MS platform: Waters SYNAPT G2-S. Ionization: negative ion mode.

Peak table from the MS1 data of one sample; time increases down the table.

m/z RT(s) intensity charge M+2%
978.799 824 1.2e3 - -
938.801 824 1.1e3 - -
910.811 824 1.1e3 - -
824.808 824 9.8e2 - -
718.853 824 9.7e2 - -
960.776 824 9.6e2 - -
933.808 824 8.4e2 1 -
510.880 824 8.2e2 - -
766.852 824 7.8e2 - -
800.844 824 7.3e2 - -
948.781 824 6.6e2 1 -
918.796 824 5.6e2 - -
967.802 824 5.6e2 - -
742.844 824 5.4e2 - -
904.816 824 5.3e2 - -
980.785 824 5.2e2 - -
870.800 824 5.1e2 - -
828.837 824 4.7e2 - -
912.798 824 4.5e2 - -
1111.762 824 4.3e2 - -
839.815 824 4.3e2 - -
954.786 824 3.8e2 - -
926.790 824 3.7e2 - -
358.937 824 3.6e2 - -
468.896 825 3.5e3 - -
400.908 825 2.0e3 - -
332.922 825 1.6e3 - -
688.830 825 9.3e2 - -
620.846 825 9.1e2 - -
892.790 825 8.3e2 - -
756.818 825 8.3e2 - -
290.948 825 8.1e2 - -
802.812 825 7.3e2 - -
598.852 825 6.9e2 - -
666.838 825 6.5e2 - -
494.910 825 5.4e2 - -
264.934 825 5.2e2 - -
734.828 825 4.9e2 - -
902.748 825 4.8e2 - -
878.806 825 4.2e2 - -
766.767 825 4.2e2 - -
462.878 825 3.9e2 - -
964.747 825 3.6e2 - -
806.791 825 3.4e2 - -
394.890 826 8.9e2 - -
258.916 826 5.5e2 - -
365.888 826 3.5e2 - -
464.878 826 3.4e2 - -
310.930 827 2.8e3 - -
530.868 827 4.5e2 - -
874.777 827 3.4e2 - -
586.856 828 7.1e2 - -
518.869 829 6.8e2 - -
200.880 829 5.2e2 - -
670.815 829 3.9e2 - -
534.841 830 4.0e2 - -
366.929 830 3.6e2 - -
117.929 830 3.6e2 - -
398.895 831 4.0e2 - -
648.826 831 3.9e2 - -
466.853 831 3.3e2 - -
447.909 831 3.3e2 - -
450.882 832 1.0e3 - -
368.888 832 3.7e2 - -
397.858 832 3.4e2 - -
292.926 833 6.4e2 - -
382.894 833 6.3e2 - -
339.868 833 6.3e2 - -
360.911 833 4.9e2 - -
536.841 833 4.1e2 - -
352.918 833 3.4e2 - -
224.938 835 1.0e3 - -
400.866 835 4.9e2 - -
178.933 835 4.9e2 - -
428.899 835 3.6e2 - -
268.867 836 8.4e2 - -
444.865 836 7.6e2 - -
330.879 836 4.0e2 - -
332.880 837 8.8e2 - -
268.869 837 5.8e2 - -
208.961 837 5.1e2 - -
580.839 837 5.0e2 - -
314.908 837 3.5e2 - -
402.863 837 3.4e2 - -
360.873 838 3.7e2 - -
662.823 838 3.6e2 - -
396.890 839 1.3e3 - -
330.898 839 8.4e2 - -
394.849 839 6.0e2 - -
398.886 839 4.8e2 - -
404.841 839 4.0e2 - -
264.894 839 3.9e2 - -
594.836 839 3.6e2 - -
118.967 839 3.4e2 - -
328.903 840 1.7e3 - -
260.916 840 9.6e2 - -
196.906 840 8.4e2 - -
476.833 840 7.6e2 - -
462.837 840 7.3e2 - -
526.847 840 7.3e2 - -
152.916 840 5.7e2 - -
542.775 840 5.0e2 - -
286.874 840 4.7e2 - -
198.901 840 4.6e2 - -
656.803 840 4.3e2 - -
546.791 840 4.0e2 - -
257.919 840 4.0e2 - -
226.966 840 3.9e2 - -
180.912 840 3.9e2 - -
580.794 840 3.3e2 - -
192.929 841 3.4e3 - -
342.854 841 2.7e3 - -
232.891 841 2.5e3 - -
288.936 841 2.4e3 1 20
250.864 841 2.1e3 - -
276.881 841 2.0e3 - -
252.861 841 2.0e3 - -
538.803 841 1.7e3 - -
390.873 841 1.7e3 - -
326.864 841 1.6e3 - -
268.874 841 1.6e3 - -
206.874 841 1.6e3 - -
540.800 841 1.5e3 - -
102.934 841 1.5e3 - -
208.870 841 1.5e3 - -
296.869 841 1.4e3 - -
270.869 841 1.4e3 - -
194.924 841 1.4e3 - -
458.860 841 1.3e3 - -
146.924 841 1.3e3 - -
348.828 841 1.0e3 - -
588.819 841 9.8e2 - -
472.813 841 9.7e2 - -
306.911 841 9.6e2 - -
234.887 841 8.9e2 - -
606.791 841 8.5e2 - -
482.775 841 8.0e2 - -
278.877 841 7.5e2 - -
310.884 841 7.4e2 - -
114.989 841 7.3e2 - -
254.856 841 6.9e2 - -
210.851 841 6.4e2 - -
323.885 841 6.4e2 - -
578.796 841 5.9e2 - -
256.836 841 5.8e2 - -
442.819 841 5.7e2 - -
544.777 841 5.5e2 - -
326.880 841 5.1e2 - -
454.841 841 5.1e2 - -
104.929 841 5.0e2 - -
396.846 841 4.7e2 - -
544.821 841 4.7e2 - -
526.772 841 4.7e2 - -
148.939 841 4.5e2 - -
280.859 841 4.4e2 - -
478.833 841 4.3e2 - -
424.845 841 4.0e2 - -
590.816 841 4.0e2 - -
668.760 841 4.0e2 - -
392.837 841 3.9e2 - -
150.938 841 3.3e2 - -
344.835 842 2.5e3 1 96
324.882 842 2.1e3 - -
319.889 842 2.0e3 - -
158.978 842 1.6e3 1 34
189.932 842 1.5e3 - -
222.869 842 1.3e3 - -
278.897 842 1.2e3 - -
314.860 842 1.1e3 - -
520.831 842 1.1e3 - -
452.842 842 1.0e3 - -
344.851 842 9.0e2 - -
275.899 842 8.7e2 - -
474.793 842 8.6e2 - -
308.907 842 8.2e2 - -
460.857 842 7.9e2 - -
337.861 842 7.8e2 - -
338.860 842 7.5e2 - -
280.893 842 6.5e2 - -
145.942 842 6.4e2 - -
148.919 842 5.5e2 - -
522.828 842 5.3e2 - -
174.863 842 5.1e2 - -
510.807 842 5.0e2 - -
266.873 842 3.5e2 - -
320.886 843 2.8e3 - -
342.835 843 1.3e3 - -
146.939 843 1.2e3 - -
520.829 843 1.2e3 - -
102.949 843 9.6e2 - -
328.859 843 8.3e2 - -
524.807 843 6.3e2 - -
564.760 843 5.0e2 - -
464.832 843 3.8e2 - -
434.870 844 1.7e3 - -
392.850 844 1.4e3 - -
502.858 844 1.2e3 - -
570.844 844 8.7e2 - -
308.890 844 8.1e2 - -
102.972 844 7.0e2 - -
